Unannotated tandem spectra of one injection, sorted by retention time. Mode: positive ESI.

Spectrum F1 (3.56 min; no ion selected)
strong (>30%): 150.1000 194.0000
medium (5-30%): 156.1000 208.0000

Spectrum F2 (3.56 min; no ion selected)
strong (>30%): 194.0000
medium (5-30%): 150.1000 156.1000

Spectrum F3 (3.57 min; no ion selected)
strong (>30%): 194.0000
medium (5-30%): 150.1000 156.1000
weak (<5%): 208.0000

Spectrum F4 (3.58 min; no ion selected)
strong (>30%): 150.1000 194.0000

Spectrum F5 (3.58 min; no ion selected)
strong (>30%): 194.0000
medium (5-30%): 150.1000 156.1000

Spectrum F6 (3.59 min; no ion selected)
strong (>30%): 150.1000 194.0000
medium (5-30%): 156.1000

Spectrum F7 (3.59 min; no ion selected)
strong (>30%): 150.1000 194.0000
medium (5-30%): 156.1000

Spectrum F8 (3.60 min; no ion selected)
strong (>30%): 150.1000 156.1000 194.0000

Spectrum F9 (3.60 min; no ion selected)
strong (>30%): 150.1000 194.0000

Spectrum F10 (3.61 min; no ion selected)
strong (>30%): 194.0000
medium (5-30%): 150.1000 156.1000

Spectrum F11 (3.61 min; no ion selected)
strong (>30%): 150.1000 194.0000
medium (5-30%): 156.1000

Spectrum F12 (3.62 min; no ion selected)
strong (>30%): 150.1000 194.0000
medium (5-30%): 156.1000

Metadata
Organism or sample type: Mus musculus
Acquired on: Waters Xevo-TQ-S
Preparation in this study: Frozen liver (~25 mg) extracted with methanol:water:chloroform with 13C/15N amino acid internal standards; polar phase dried, reconstituted in tributylamine/acetic acid; ion-pair reversed-phase UPLC (HSS T3) on Xevo TQ-S.
Treatment: TCDD
Dose: 1.0 microgram per kilogram
Material: Liver
Time: 28 days
Method: ion-pair reversed phase LC-MS/MS, Xevo TQ-S
Study: Prj171 Mm TCDD RDDR-28D Male
